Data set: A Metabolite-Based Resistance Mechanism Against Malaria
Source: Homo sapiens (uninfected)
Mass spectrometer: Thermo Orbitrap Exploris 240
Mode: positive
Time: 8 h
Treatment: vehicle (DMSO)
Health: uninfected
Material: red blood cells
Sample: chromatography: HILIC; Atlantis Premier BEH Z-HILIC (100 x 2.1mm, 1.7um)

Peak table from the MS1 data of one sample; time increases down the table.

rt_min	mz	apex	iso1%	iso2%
15.73	844.663	5.1e5	-	-
15.73	843.331	4.2e5	-	-
15.73	887.349	3.6e5	-	-
15.73	847.164	2.6e5	-	-
15.73	836.997	2.6e5	-	-
15.73	795.314	1.9e5	-	-
15.73	795.104	1.6e5	-	-
15.74	889.763	5.6e5	-	-
15.74	796.052	4.2e5	-	-
15.74	839.109	3.9e5	-	-
15.74	798.157	3.6e5	-	-
15.74	837.775	3.4e5	159	-
15.74	893.529	3.1e5	-	-
15.74	858.338	3.0e5	-	-
15.74	894.348	2.6e5	-	-
15.74	896.290	1.7e5	-	-
15.74	93.457	1.7e5	-	-
15.76	891.823	5.2e5	-	-
15.76	894.113	5.2e5	-	-
15.76	796.369	5.1e5	-	-
15.76	838.720	4.7e5	64	-
15.76	892.351	4.6e5	-	-
15.76	798.422	4.3e5	-	-
15.76	893.878	4.0e5	-	-
15.76	837.830	3.6e5	115	-
15.76	757.702	3.6e5	-	-
15.76	890.292	3.5e5	-	-
15.76	839.500	3.5e5	68	-
15.76	796.684	3.4e5	-	-
15.76	858.115	3.2e5	-	-
15.76	756.400	3.0e5	-	-
15.76	802.208	2.7e5	-	-
15.76	886.291	2.4e5	-	-
15.76	757.752	2.1e5	-	-
15.76	758.502	2.1e5	-	-
15.76	886.347	1.8e5	-	-
15.76	796.632	1.3e5	-	-
15.77	893.411	5.6e5	-	-
15.77	799.580	5.4e5	-	-
15.77	721.144	5.2e5	-	-
15.77	891.296	5.2e5	-	-
15.77	891.646	5.0e5	46	-
15.77	891.940	4.8e5	-	-
15.77	799.945	4.3e5	-	-
15.77	794.157	4.2e5	-	-
15.77	857.369	3.7e5	-	-
15.77	850.225	3.6e5	-	-
15.77	887.880	3.3e5	-	-
15.77	759.949	3.1e5	-	-
15.77	858.227	2.9e5	-	-
15.77	813.215	2.7e5	-	-
15.77	838.553	2.6e5	-	-
15.77	765.403	2.2e5	-	-
15.77	889.057	2.1e5	-	-
15.77	800.523	1.9e5	-	-
15.77	779.427	1.8e5	-	-
15.77	800.469	1.8e5	-	-
15.77	795.051	1.7e5	-	-
15.79	799.839	5.3e5	-	-
15.79	888.115	4.8e5	-	-
15.79	839.334	4.2e5	71	-
15.79	756.450	4.2e5	-	-
15.79	798.946	3.2e5	-	-
15.79	838.331	3.2e5	-	-
15.79	887.468	3.0e5	-	-
15.79	796.525	2.9e5	-	-
15.79	847.108	2.8e5	-	-
15.79	98.968	2.6e5	-	-
15.79	794.315	2.6e5	-	-
15.79	779.700	2.4e5	-	-
15.79	88.556	2.2e5	-	-
15.79	887.645	2.2e5	-	-
15.79	885.704	1.7e5	-	-
15.79	93.507	1.7e5	-	-
15.80	896.643	4.6e5	-	-
15.80	797.633	4.4e5	-	-
15.80	843.166	3.9e5	-	-
15.80	857.569	3.5e5	-	-
15.80	723.288	3.3e5	-	-
15.80	842.944	3.1e5	-	-
15.80	93.464	3.0e5	-	-
15.80	800.314	2.8e5	-	-
15.80	892.410	2.7e5	-	-
15.80	307.083	2.5e5	-	-
15.80	793.260	2.4e5	-	-
15.80	837.273	2.4e5	-	-
15.80	688.639	2.1e5	-	-
15.80	88.580	2.1e5	-	-
15.80	890.234	2.0e5	-	-
15.82	892.999	5.6e5	-	-
15.82	794.051	4.5e5	-	-
15.82	889.527	4.4e5	-	-
15.82	839.442	4.0e5	-	-
15.82	800.155	4.0e5	-	-
15.82	888.351	4.0e5	-	-
15.82	857.470	3.9e5	-	-
15.82	890.116	3.7e5	-	-
15.82	887.291	3.7e5	-	-
15.82	794.419	3.6e5	-	-
15.82	894.408	3.6e5	-	-
15.82	839.277	3.5e5	153	-
15.82	896.701	3.4e5	-	-
15.82	886.527	3.2e5	-	-
15.82	857.168	3.2e5	-	-
15.82	93.470	3.1e5	-	-
15.82	887.057	2.8e5	-	-
15.82	887.939	2.8e5	-	-
15.82	503.318	2.6e5	-	-
15.82	98.988	2.2e5	-	-
15.82	882.352	2.2e5	-	-
15.82	835.775	2.1e5	-	-
15.82	188.128	1.8e5	-	-
15.82	68.241	1.8e5	-	-
15.82	754.296	1.8e5	-	-
15.82	88.550	1.7e5	-	-
15.83	759.201	5.7e5	70	-
15.83	759.602	5.1e5	70	-
15.83	896.584	4.8e5	-	-
15.83	842.610	4.6e5	-	-
15.83	798.526	4.4e5	-	-
15.83	779.608	4.4e5	-	-
15.83	887.409	4.2e5	-	-
15.83	666.070	4.2e5	-	-
15.83	779.518	3.9e5	-	-
15.83	889.468	3.7e5	-	-
15.83	837.387	3.5e5	-	-
15.83	844.054	3.3e5	-	-
15.83	93.488	3.3e5	-	-
15.83	758.601	3.0e5	86	-
15.83	93.494	2.8e5	-	-
15.83	837.108	2.6e5	-	-
15.83	759.998	2.5e5	-	-
15.83	88.574	2.4e5	-	-
15.83	268.104	2.1e5	-	-
15.85	840.887	5.4e5	-	-
15.85	888.940	5.1e5	-	-
15.85	846.997	4.9e5	-	-
15.85	844.274	4.8e5	-	-
15.85	797.894	4.5e5	61	-
15.85	800.103	4.4e5	-	-
15.85	842.832	4.1e5	-	-
15.85	885.580	4.1e5	57	90
15.85	93.482	4.0e5	-	-
15.85	340.080	4.0e5	-	-
15.85	93.476	3.8e5	-	-
15.85	799.684	3.8e5	-	-
15.85	850.504	3.5e5	-	-
15.85	756.349	3.4e5	-	-
15.85	838.498	3.1e5	-	-
15.85	800.259	2.9e5	-	-
15.85	836.387	2.5e5	-	-
15.85	798.684	2.5e5	-	-
15.85	98.974	2.3e5	-	-
15.85	98.961	2.3e5	-	-
15.85	889.292	2.3e5	-	-
15.85	636.144	2.2e5	-	-
15.86	894.054	5.5e5	-	-
15.86	796.474	5.4e5	-	-
15.86	813.162	5.4e5	-	-
15.86	799.997	5.2e5	-	-
15.86	805.688	4.7e5	-	-
15.86	891.705	4.6e5	-	-
15.86	846.719	3.9e5	96	-
15.86	840.777	3.8e5	-	-
15.86	850.560	3.7e5	-	-
15.86	795.578	3.7e5	-	-
15.86	756.500	3.6e5	-	-
15.86	885.465	3.5e5	-	-
15.86	794.102	3.4e5	-	-
15.86	894.231	3.1e5	-	-
15.86	837.164	3.0e5	-	-
15.86	894.466	2.9e5	-	-
15.86	794.208	2.9e5	-	-
15.86	886.408	2.7e5	-	-
15.86	762.298	2.6e5	-	-
15.86	170.117	2.5e5	-	-
15.86	798.579	2.5e5	-	-
15.86	795.209	2.4e5	-	-
15.86	754.999	1.8e5	-	-
15.88	840.611	5.4e5	-	-
15.88	885.688	5.3e5	-	-
15.88	794.841	5.3e5	-	-
15.88	890.057	5.1e5	-	-
15.88	887.998	4.9e5	-	-
15.88	841.999	4.5e5	-	-
15.88	840.832	4.2e5	-	-
15.88	723.336	4.0e5	-	-
15.88	840.166	3.8e5	-	-
15.88	796.579	3.7e5	-	-
15.88	838.330	3.4e5	-	-
15.88	838.275	3.3e5	-	-
15.88	888.468	3.1e5	-	-
15.88	894.349	3.0e5	-	-
15.88	858.393	2.8e5	-	-
15.88	894.526	2.8e5	-	-
15.88	88.568	2.7e5	-	-
15.88	837.442	2.7e5	-	-
15.88	889.116	2.6e5	-	-
15.88	832.269	2.5e5	-	-
15.88	98.981	2.3e5	-	-
